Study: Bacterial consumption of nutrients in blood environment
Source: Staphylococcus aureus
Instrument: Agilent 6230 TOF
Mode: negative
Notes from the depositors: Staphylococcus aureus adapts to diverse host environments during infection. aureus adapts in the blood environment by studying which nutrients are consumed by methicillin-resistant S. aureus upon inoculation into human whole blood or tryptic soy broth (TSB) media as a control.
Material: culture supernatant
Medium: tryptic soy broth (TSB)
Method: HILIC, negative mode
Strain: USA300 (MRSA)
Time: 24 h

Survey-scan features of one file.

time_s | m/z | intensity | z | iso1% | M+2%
225 | 753.372 | 6.0e3 | - | - | -
225 | 412.158 | 5.6e3 | - | - | -
225 | 648.330 | 5.5e3 | - | - | -
225 | 232.941 | 5.2e3 | - | - | -
225 | 589.227 | 5.2e3 | - | - | -
226 | 415.217 | 3.7e4 | - | - | -
226 | 821.126 | 7.3e3 | - | - | -
226 | 473.229 | 7.2e3 | - | - | -
226 | 434.163 | 6.9e3 | - | - | -
226 | 378.918 | 6.8e3 | - | - | -
226 | 281.081 | 6.7e3 | - | - | -
226 | 409.171 | 6.6e3 | - | - | -
226 | 703.167 | 6.1e3 | - | - | -
227 | 599.251 | 8.1e3 | - | - | -
227 | 456.247 | 6.2e3 | - | - | -
227 | 759.128 | 5.5e3 | - | - | -
227 | 641.168 | 5.2e3 | - | - | -
228 | 581.211 | 3.4e4 | 1 | 35 | 50
228 | 817.445 | 2.6e4 | 1 | 52 | 18
228 | 424.182 | 2.4e4 | - | - | -
228 | 273.134 | 1.5e4 | - | - | -
228 | 426.183 | 1.3e4 | - | - | -
228 | 623.190 | 1.2e4 | - | - | -
228 | 374.177 | 1.0e4 | - | - | -
228 | 365.196 | 9.7e3 | - | - | -
228 | 644.216 | 9.5e3 | - | - | -
228 | 312.188 | 8.8e3 | - | - | -
228 | 537.255 | 7.9e3 | - | - | -
228 | 639.173 | 6.7e3 | - | - | -
228 | 315.050 | 6.4e3 | - | - | -
228 | 335.147 | 6.2e3 | - | - | -
228 | 536.254 | 6.2e3 | - | - | -
228 | 584.237 | 6.1e3 | - | - | -
228 | 253.052 | 6.1e3 | - | - | -
229 | 342.166 | 4.3e4 | - | - | -
229 | 652.296 | 1.7e4 | - | - | -
229 | 473.240 | 8.7e3 | - | - | -
229 | 154.966 | 8.1e3 | - | - | -
229 | 300.051 | 8.1e3 | - | - | -
229 | 592.260 | 7.5e3 | - | - | -
229 | 644.281 | 7.3e3 | - | - | -
229 | 1047.513 | 6.7e3 | - | - | -
229 | 517.220 | 5.9e3 | - | - | -
230 | 298.071 | 1.6e4 | - | - | -
230 | 513.231 | 1.1e4 | - | - | -
230 | 360.115 | 8.2e3 | - | - | -
230 | 407.157 | 7.5e3 | - | - | -
230 | 626.548 | 6.5e3 | - | - | -
230 | 486.212 | 6.3e3 | - | - | -
230 | 433.179 | 5.9e3 | - | - | -
230 | 484.193 | 5.8e3 | - | - | -
230 | 853.422 | 5.5e3 | - | - | -
230 | 439.258 | 5.3e3 | - | - | -
231 | 533.215 | 2.3e4 | 1 | 35 | 53
231 | 723.366 | 2.1e4 | - | - | -
231 | 591.240 | 1.6e4 | - | - | -
231 | 439.099 | 1.5e4 | - | - | -
231 | 421.134 | 1.4e4 | - | - | -
231 | 701.169 | 1.2e4 | - | - | -
231 | 416.218 | 1.1e4 | - | - | -
231 | 430.193 | 8.9e3 | - | - | -
231 | 225.010 | 7.3e3 | - | - | -
231 | 294.093 | 7.0e3 | - | - | -
231 | 320.113 | 6.9e3 | - | - | -
231 | 157.010 | 6.4e3 | - | - | -
231 | 474.192 | 6.3e3 | - | - | -
231 | 164.011 | 6.0e3 | - | - | -
232 | 269.038 | 1.9e4 | - | - | -
232 | 426.179 | 1.3e4 | - | - | -
232 | 432.178 | 1.2e4 | - | - | -
232 | 300.046 | 9.0e3 | - | - | -
232 | 653.299 | 8.3e3 | - | - | -
232 | 985.445 | 8.2e3 | - | - | -
232 | 338.124 | 7.0e3 | - | - | -
232 | 659.225 | 6.5e3 | - | - | -
232 | 296.073 | 6.4e3 | - | - | -
232 | 335.151 | 6.0e3 | - | - | -
233 | 464.156 | 2.4e4 | - | - | -
233 | 321.082 | 2.4e4 | - | - | -
233 | 382.187 | 1.0e4 | - | - | -
233 | 651.214 | 7.0e3 | - | - | -
233 | 579.222 | 6.3e3 | - | - | -
233 | 503.230 | 5.8e3 | - | - | -
234 | 325.115 | 2.6e4 | - | - | -
234 | 362.111 | 1.1e4 | - | - | -
234 | 326.111 | 8.7e3 | - | - | -
234 | 235.041 | 8.5e3 | - | - | -
234 | 351.168 | 8.0e3 | - | - | -
234 | 236.090 | 8.0e3 | - | - | -
234 | 297.094 | 8.0e3 | - | - | -
234 | 555.249 | 7.4e3 | - | - | -
234 | 601.249 | 6.8e3 | - | - | -
234 | 588.289 | 6.5e3 | - | - | -
234 | 512.249 | 5.2e3 | - | - | -
235 | 421.170 | 1.4e4 | - | - | -
235 | 419.199 | 1.2e4 | - | - | -
235 | 418.164 | 8.2e3 | - | - | -
235 | 274.122 | 5.8e3 | - | - | -
235 | 649.203 | 5.4e3 | - | - | -
236 | 445.192 | 1.8e4 | - | - | -
236 | 351.099 | 1.5e4 | - | - | -
236 | 598.515 | 1.5e4 | - | - | -
236 | 275.090 | 1.2e4 | - | - | -
236 | 239.058 | 1.2e4 | - | - | -
236 | 374.182 | 1.1e4 | - | - | -
236 | 711.256 | 1.0e4 | - | - | -
236 | 542.149 | 1.0e4 | - | - | -
236 | 494.177 | 8.7e3 | - | - | -
236 | 403.162 | 8.3e3 | - | - | -
236 | 670.302 | 7.2e3 | - | - | -
236 | 446.185 | 6.6e3 | - | - | -
236 | 566.163 | 6.6e3 | - | - | -
236 | 532.256 | 5.5e3 | - | - | -
237 | 404.108 | 4.5e4 | - | - | -
237 | 336.146 | 1.9e4 | - | - | -
237 | 422.129 | 1.5e4 | - | - | -
237 | 724.373 | 1.0e4 | - | - | -
237 | 267.109 | 1.0e4 | - | - | -
237 | 483.178 | 9.8e3 | - | - | -
237 | 319.113 | 9.8e3 | - | - | -
237 | 317.132 | 8.0e3 | - | - | -
237 | 328.159 | 7.4e3 | - | - | -
237 | 288.116 | 7.3e3 | - | - | -
237 | 269.126 | 6.5e3 | - | - | -
237 | 272.078 | 6.3e3 | - | - | -
237 | 627.555 | 5.8e3 | - | - | -
237 | 589.222 | 5.5e3 | - | - | -
238 | 579.214 | 5.9e3 | - | - | -
238 | 240.085 | 5.2e3 | - | - | -
239 | 307.100 | 2.0e4 | - | - | -
239 | 247.090 | 1.3e4 | - | - | -
239 | 297.100 | 1.0e4 | - | - | -
239 | 496.304 | 9.3e3 | - | - | -
239 | 494.168 | 9.2e3 | - | - | -
239 | 600.530 | 8.2e3 | - | - | -
239 | 310.076 | 8.2e3 | - | - | -
239 | 443.222 | 7.9e3 | - | - | -
239 | 749.384 | 6.9e3 | - | - | -
239 | 522.318 | 6.3e3 | - | - | -
239 | 504.240 | 5.7e3 | - | - | -
239 | 248.048 | 5.3e3 | - | - | -
240 | 261.046 | 2.4e4 | - | - | -
240 | 452.140 | 1.2e4 | - | - | -
240 | 288.064 | 1.2e4 | - | - | -
240 | 327.111 | 1.2e4 | - | - | -
240 | 486.228 | 6.7e3 | - | - | -
241 | 487.217 | 1.0e4 | - | - | -
241 | 440.167 | 6.4e3 | - | - | -
241 | 585.253 | 5.2e3 | - | - | -
242 | 499.185 | 4.5e4 | 1 | 29 | -
242 | 289.135 | 3.0e4 | - | - | -
242 | 218.036 | 2.1e4 | - | - | -
242 | 421.182 | 1.5e4 | - | - | -
242 | 521.185 | 1.3e4 | - | - | -
242 | 321.097 | 1.1e4 | - | - | -
242 | 533.226 | 9.7e3 | - | - | -
242 | 335.117 | 7.5e3 | - | - | -
242 | 503.239 | 6.4e3 | - | - | -
242 | 774.248 | 5.9e3 | - | - | -
242 | 219.037 | 5.8e3 | - | - | -
242 | 567.276 | 5.8e3 | - | - | -
242 | 221.902 | 5.3e3 | - | - | -
243 | 468.205 | 1.3e4 | - | - | -
243 | 275.095 | 1.2e4 | - | - | -
243 | 501.226 | 1.1e4 | - | - | -
243 | 292.122 | 9.0e3 | - | - | -
243 | 597.157 | 8.8e3 | - | - | -
243 | 320.120 | 5.8e3 | - | - | -
243 | 318.107 | 5.8e3 | - | - | -
243 | 240.087 | 5.6e3 | - | - | -
243 | 1038.001 | 5.5e3 | - | - | -
243 | 568.281 | 5.5e3 | - | - | -
244 | 287.118 | 2.9e4 | - | - | -
244 | 165.024 | 1.9e4 | - | - | -
244 | 175.981 | 1.3e4 | - | - | -
244 | 458.187 | 8.4e3 | - | - | -
244 | 232.943 | 8.2e3 | - | - | -
244 | 600.271 | 6.3e3 | - | - | -
244 | 606.293 | 6.1e3 | - | - | -
244 | 312.184 | 6.0e3 | - | - | -
244 | 397.028 | 5.9e3 | - | - | -
244 | 385.149 | 5.8e3 | - | - | -
245 | 773.244 | 1.6e4 | - | - | -
245 | 384.154 | 1.6e4 | - | - | -
245 | 419.187 | 1.3e4 | - | - | -
245 | 243.058 | 1.2e4 | - | - | -
245 | 368.158 | 1.1e4 | - | - | -
245 | 231.932 | 9.3e3 | - | - | -
245 | 542.288 | 6.9e3 | - | - | -
245 | 472.194 | 6.9e3 | - | - | -
245 | 316.126 | 6.8e3 | - | - | -
245 | 544.256 | 5.4e3 | - | - | -
246 | 229.122 | 2.6e4 | - | - | -
246 | 392.171 | 2.0e4 | - | - | -
246 | 241.091 | 1.7e4 | - | - | -
246 | 343.117 | 1.4e4 | - | - | -
246 | 496.292 | 1.0e4 | - | - | -
246 | 530.241 | 8.0e3 | - | - | -
246 | 212.051 | 6.1e3 | - | - | -
246 | 111.882 | 5.6e3 | - | - | -
